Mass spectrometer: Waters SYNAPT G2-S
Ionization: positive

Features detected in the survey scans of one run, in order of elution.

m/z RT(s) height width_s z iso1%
552.6316 1283 5.9e2 156 - -
814.6362 1283 5.6e2 46 - -
740.4582 1283 5.6e2 32 - -
472.5751 1283 5.0e2 111 - -
332.2105 1283 4.9e2 46 - -
335.1669 1283 4.7e2 86 - -
116.8908 1283 3.7e2 42 - -
395.1653 1287 8.9e2 152 - -
831.6657 1287 5.7e2 32 - -
473.3169 1287 5.6e2 36 - -
783.1442 1287 5.5e2 37 - -
292.1906 1287 4.5e2 49 - -
685.4442 1287 4.5e2 66 - -
309.1880 1287 4.1e2 34 - -
820.7362 1287 3.9e2 20 - -
162.0917 1287 3.8e2 32 - -
366.1588 1291 1.1e3 98 - -
294.2032 1291 8.9e2 34 - -
818.6615 1291 7.0e2 34 - -
607.3817 1291 4.9e2 36 - -
179.1472 1291 4.6e2 78 - -
711.2051 1291 4.4e2 32 - -
584.4725 1291 4.0e2 37 - -
790.5884 1291 3.7e2 46 - -
206.1156 1296 7.5e2 32 - -
459.3078 1296 5.7e2 90 - -
119.0880 1296 5.1e2 42 - -
175.1317 1296 4.2e2 46 - -
684.5561 1296 3.6e2 49 - -
547.3560 1299 6.2e2 107 - -
803.6569 1299 4.3e2 58 - -
248.7804 1299 3.8e2 41 - -
693.1744 1304 7.9e2 132 - -
252.1722 1304 6.8e2 37 - -
407.3323 1304 5.6e2 41 - -
817.6754 1304 5.5e2 54 - -
603.5247 1304 4.9e2 49 - -
388.3943 1308 1.2e3 41 - -
787.5985 1308 1.0e3 41 1 57
665.4212 1308 8.0e2 147 - -
